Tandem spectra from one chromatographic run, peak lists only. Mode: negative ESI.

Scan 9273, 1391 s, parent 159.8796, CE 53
mz[53.6109] = 700; mz[57.1386] = 687; mz[83.9739] = 812; mz[91.3201] = 772; mz[94.6795] = 834; mz[108.3291] = 999; mz[108.7617] = 832; mz[132.1190] = 894; mz[159.8799] = 913

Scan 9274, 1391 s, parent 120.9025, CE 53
mz[73.7929] = 999

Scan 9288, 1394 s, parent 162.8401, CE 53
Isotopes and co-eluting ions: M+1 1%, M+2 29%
mz[56.6072] = 87; mz[60.7361] = 86; mz[61.3809] = 97; mz[63.7803] = 82; mz[64.3762] = 91; mz[83.0767] = 106; mz[102.6750] = 95; mz[108.1574] = 96; mz[119.2658] = 107; mz[162.8401] = 999

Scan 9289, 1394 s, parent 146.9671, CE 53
mz[56.9830] = 52; mz[58.9586] = 91; mz[61.9883] = 999; mz[87.9260] = 254; mz[89.0248] = 79; mz[102.9500] = 274; mz[123.9475] = 65; mz[140.9570] = 57

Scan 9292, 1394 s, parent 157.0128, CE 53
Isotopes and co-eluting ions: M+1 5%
mz[52.2929] = 283; mz[54.4656] = 224; mz[58.1030] = 202; mz[58.4706] = 207; mz[74.9623] = 267; mz[89.0252] = 999; mz[92.0959] = 249; mz[95.8205] = 259; mz[131.4760] = 250

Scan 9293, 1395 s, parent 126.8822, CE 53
mz[59.0762] = 307; mz[82.9467] = 999; mz[96.0888] = 256

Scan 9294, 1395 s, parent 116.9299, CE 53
mz[71.0504] = 825; mz[73.0299] = 605; mz[91.9753] = 965; mz[99.9269] = 999; mz[116.9300] = 791

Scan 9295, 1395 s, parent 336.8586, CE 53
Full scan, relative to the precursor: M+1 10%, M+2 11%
mz[58.9585] = 796; mz[59.9576] = 739; mz[101.2195] = 934; mz[135.7326] = 834; mz[233.1117] = 999

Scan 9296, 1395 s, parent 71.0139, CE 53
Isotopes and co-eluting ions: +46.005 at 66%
mz[71.0139] = 999

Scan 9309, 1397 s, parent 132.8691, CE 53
mz[52.3520] = 39; mz[62.0954] = 40; mz[89.0130] = 48; mz[106.6272] = 44; mz[121.9832] = 44; mz[132.8691] = 999

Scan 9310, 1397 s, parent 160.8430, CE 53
mz[64.9780] = 67; mz[140.9165] = 86; mz[151.0280] = 78; mz[159.2056] = 79; mz[160.8431] = 999

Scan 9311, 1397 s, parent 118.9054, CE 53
mz[57.0351] = 806; mz[59.2879] = 914; mz[64.7712] = 959; mz[94.7811] = 999; mz[104.7700] = 945

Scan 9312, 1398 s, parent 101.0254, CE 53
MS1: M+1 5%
mz[51.5280] = 738; mz[58.0560] = 811; mz[61.7821] = 999; mz[61.7853] = 866; mz[69.4114] = 817; mz[75.5118] = 937

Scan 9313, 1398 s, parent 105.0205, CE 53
mz[50.0533] = 742; mz[55.1685] = 831; mz[66.3561] = 915; mz[89.4973] = 832; mz[92.3845] = 999

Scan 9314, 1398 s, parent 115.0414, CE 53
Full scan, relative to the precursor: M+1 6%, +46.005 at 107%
mz[50.8841] = 824; mz[67.7160] = 999; mz[71.4358] = 818; mz[99.1052] = 947

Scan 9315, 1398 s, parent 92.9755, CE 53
mz[58.6423] = 924; mz[63.0360] = 886; mz[64.4423] = 879; mz[80.3320] = 904; mz[88.0942] = 999

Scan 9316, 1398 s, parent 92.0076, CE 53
mz[56.7616] = 831; mz[57.2866] = 805; mz[59.2203] = 901; mz[62.7601] = 852; mz[66.1661] = 845; mz[74.0242] = 999; mz[89.5959] = 964

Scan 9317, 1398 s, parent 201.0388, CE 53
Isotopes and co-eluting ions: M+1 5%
mz[64.4683] = 494; mz[78.5765] = 502; mz[89.0250] = 999

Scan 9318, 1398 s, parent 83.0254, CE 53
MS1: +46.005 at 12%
mz[50.5897] = 368; mz[52.6034] = 336; mz[57.0041] = 407; mz[61.5016] = 372; mz[81.0935] = 512; mz[83.0254] = 999

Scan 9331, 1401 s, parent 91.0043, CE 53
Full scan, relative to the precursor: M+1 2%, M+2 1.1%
mz[60.6405] = 968; mz[75.8176] = 902; mz[77.7042] = 999

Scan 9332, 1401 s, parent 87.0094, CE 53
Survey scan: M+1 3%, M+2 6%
mz[53.7552] = 235; mz[69.8760] = 229; mz[72.2657] = 247; mz[73.2937] = 285; mz[74.7280] = 304; mz[78.4534] = 259; mz[87.0093] = 999

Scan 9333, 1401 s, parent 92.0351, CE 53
mz[55.6095] = 51; mz[56.8533] = 61; mz[92.0353] = 999

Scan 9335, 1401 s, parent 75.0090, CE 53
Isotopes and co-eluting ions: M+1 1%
mz[53.4867] = 78; mz[61.7112] = 86; mz[67.4026] = 91; mz[75.0090] = 999

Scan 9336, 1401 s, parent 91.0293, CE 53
mz[50.9115] = 213; mz[58.9670] = 248; mz[58.9841] = 197; mz[91.0296] = 999

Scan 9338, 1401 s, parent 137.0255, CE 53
mz[66.9310] = 145; mz[93.0355] = 999; mz[101.0477] = 156

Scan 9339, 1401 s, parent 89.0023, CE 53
mz[71.0138] = 999; mz[87.0094] = 728

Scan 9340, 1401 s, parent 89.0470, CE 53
mz[71.0139] = 999; mz[87.0093] = 859

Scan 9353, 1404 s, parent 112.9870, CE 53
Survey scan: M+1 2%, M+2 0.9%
mz[62.3328] = 63; mz[68.9958] = 999; mz[69.6837] = 60; mz[76.7146] = 62; mz[85.2168] = 72; mz[87.2403] = 72; mz[93.6590] = 80; mz[94.1927] = 70; mz[102.3839] = 82; mz[103.6835] = 73

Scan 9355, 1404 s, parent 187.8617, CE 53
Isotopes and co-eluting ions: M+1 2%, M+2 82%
mz[61.9882] = 850; mz[118.1383] = 209; mz[141.8696] = 999; mz[159.8805] = 509

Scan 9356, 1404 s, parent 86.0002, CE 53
mz[52.9891] = 416; mz[57.0458] = 485; mz[86.0002] = 999

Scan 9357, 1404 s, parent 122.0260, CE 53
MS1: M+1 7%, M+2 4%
mz[61.9881] = 999; mz[64.0002] = 582; mz[104.0639] = 754; mz[122.0261] = 766

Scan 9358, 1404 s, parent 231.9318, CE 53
mz[54.0345] = 746; mz[55.9882] = 849; mz[60.0487] = 987; mz[121.8858] = 880; mz[128.9882] = 920; mz[176.7958] = 993; mz[184.1494] = 999

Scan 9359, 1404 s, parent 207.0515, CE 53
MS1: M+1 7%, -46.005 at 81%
mz[54.5219] = 779; mz[70.3341] = 968; mz[91.9739] = 999; mz[93.7290] = 841; mz[98.6248] = 919; mz[167.3678] = 978; mz[187.9436] = 945; mz[195.2762] = 936

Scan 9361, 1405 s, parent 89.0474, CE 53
mz[71.0138] = 999; mz[87.0094] = 792

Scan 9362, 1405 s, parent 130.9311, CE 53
mz[71.4495] = 679; mz[85.0665] = 999; mz[87.0460] = 921; mz[87.7259] = 701; mz[89.4665] = 897; mz[90.1422] = 848

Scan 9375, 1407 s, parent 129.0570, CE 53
mz[60.0912] = 561; mz[66.9617] = 499; mz[66.9658] = 581; mz[84.9437] = 999; mz[129.0569] = 726

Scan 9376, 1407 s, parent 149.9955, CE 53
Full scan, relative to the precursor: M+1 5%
mz[62.2644] = 845; mz[68.4407] = 876; mz[68.7281] = 761; mz[83.1469] = 852; mz[128.6571] = 994; mz[132.5327] = 999

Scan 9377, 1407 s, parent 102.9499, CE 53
mz[57.0344] = 469; mz[59.0137] = 999; mz[73.0297] = 374

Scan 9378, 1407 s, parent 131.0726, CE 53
mz[58.2959] = 475; mz[85.0664] = 999; mz[92.0233] = 693

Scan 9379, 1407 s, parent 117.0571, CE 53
mz[73.0296] = 492; mz[99.9268] = 999; mz[117.0572] = 731

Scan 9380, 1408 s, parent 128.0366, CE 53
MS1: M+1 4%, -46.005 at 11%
mz[50.1627] = 646; mz[50.4058] = 492; mz[54.4840] = 488; mz[58.5679] = 554; mz[62.5336] = 545; mz[71.0684] = 588; mz[84.5963] = 654; mz[99.1415] = 627; mz[128.0367] = 999

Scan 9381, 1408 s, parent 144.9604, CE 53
mz[50.7425] = 708; mz[51.0642] = 822; mz[58.3631] = 744; mz[97.8092] = 999; mz[101.3703] = 849; mz[101.8804] = 921; mz[130.6629] = 860

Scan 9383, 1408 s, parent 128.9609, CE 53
mz[84.9439] = 999; mz[85.4032] = 497; mz[91.9761] = 663; mz[121.5787] = 590

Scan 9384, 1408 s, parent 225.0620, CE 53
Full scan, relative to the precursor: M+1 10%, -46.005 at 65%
mz[51.9126] = 633; mz[88.6713] = 863; mz[93.9635] = 773; mz[108.8129] = 999

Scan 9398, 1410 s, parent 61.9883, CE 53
mz[61.9883] = 999

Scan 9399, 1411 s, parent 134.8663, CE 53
mz[57.0873] = 102; mz[63.7345] = 100; mz[75.4839] = 98; mz[122.3572] = 110; mz[124.5450] = 106; mz[125.8232] = 115; mz[134.8666] = 999

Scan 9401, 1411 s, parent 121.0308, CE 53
mz[60.1263] = 172; mz[72.9470] = 175; mz[87.3867] = 196; mz[121.0305] = 999

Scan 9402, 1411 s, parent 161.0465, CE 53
mz[52.9544] = 523; mz[55.1608] = 474; mz[71.5993] = 557; mz[73.0297] = 999; mz[87.2965] = 550

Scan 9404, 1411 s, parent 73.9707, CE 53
mz[71.0667] = 999

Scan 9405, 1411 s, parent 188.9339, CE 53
mz[66.0471] = 706; mz[70.0937] = 763; mz[91.9725] = 914; mz[104.8522] = 834; mz[124.1239] = 912; mz[174.0522] = 999

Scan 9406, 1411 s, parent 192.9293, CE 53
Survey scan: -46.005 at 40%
mz[61.2929] = 882; mz[71.4977] = 747; mz[85.9637] = 949; mz[184.3573] = 999; mz[191.1255] = 897

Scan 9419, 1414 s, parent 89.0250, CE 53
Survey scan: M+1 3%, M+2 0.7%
mz[71.0139] = 34; mz[87.0093] = 23; mz[89.0250] = 999

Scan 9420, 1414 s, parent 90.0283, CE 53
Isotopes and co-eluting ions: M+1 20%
mz[51.3763] = 42; mz[56.2232] = 40; mz[65.5314] = 43; mz[71.0989] = 44; mz[71.4921] = 46; mz[90.0285] = 999

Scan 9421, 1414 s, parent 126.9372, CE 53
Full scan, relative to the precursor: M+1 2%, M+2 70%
mz[55.8511] = 114; mz[57.3735] = 135; mz[69.5910] = 119; mz[75.6616] = 128; mz[82.9464] = 999; mz[83.3246] = 175; mz[83.3907] = 129

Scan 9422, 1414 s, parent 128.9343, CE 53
mz[52.6392] = 180; mz[55.0321] = 216; mz[63.5709] = 221; mz[67.2000] = 200; mz[84.9436] = 999; mz[87.4260] = 198; mz[99.5276] = 262; mz[101.6645] = 235; mz[112.9691] = 238

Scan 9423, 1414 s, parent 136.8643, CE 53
mz[50.0135] = 176; mz[64.8847] = 159; mz[84.1112] = 204; mz[93.0354] = 824; mz[112.8555] = 173; mz[136.8642] = 999

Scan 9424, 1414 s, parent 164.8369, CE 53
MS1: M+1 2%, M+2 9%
mz[53.3922] = 317; mz[55.5245] = 246; mz[55.7938] = 253; mz[56.1279] = 286; mz[85.7381] = 273; mz[91.9736] = 314; mz[110.6769] = 283; mz[113.4269] = 314; mz[120.6239] = 359; mz[146.6930] = 280; mz[164.8371] = 999

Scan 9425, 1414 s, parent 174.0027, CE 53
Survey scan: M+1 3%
mz[50.1179] = 64; mz[54.8520] = 69; mz[61.9884] = 999; mz[62.6441] = 75; mz[63.5230] = 62; mz[66.1726] = 61; mz[73.5230] = 82; mz[118.6450] = 73; mz[169.9328] = 72

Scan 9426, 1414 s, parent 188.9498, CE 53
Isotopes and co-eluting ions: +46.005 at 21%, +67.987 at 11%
mz[55.5231] = 416; mz[58.9295] = 513; mz[74.3815] = 416; mz[76.1388] = 484; mz[91.9734] = 943; mz[139.3386] = 506; mz[141.1953] = 567; mz[143.5854] = 469; mz[144.9611] = 999; mz[145.6347] = 487

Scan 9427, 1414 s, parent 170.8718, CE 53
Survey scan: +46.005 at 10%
mz[51.0415] = 643; mz[57.9743] = 601; mz[58.5297] = 663; mz[135.7382] = 999; mz[136.3785] = 828; mz[166.2500] = 802

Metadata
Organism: Rattus norvegicus
Acquired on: Thermo Q Exactive Orbitrap
Health: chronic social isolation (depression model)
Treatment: vehicle (saline)
Time: 3 weeks treatment
Material: serum
Sample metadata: group: Chronic social isolation; chromatography: HILIC; SeQuant ZIC-HILIC (150 x 2.1mm,5um)
Study: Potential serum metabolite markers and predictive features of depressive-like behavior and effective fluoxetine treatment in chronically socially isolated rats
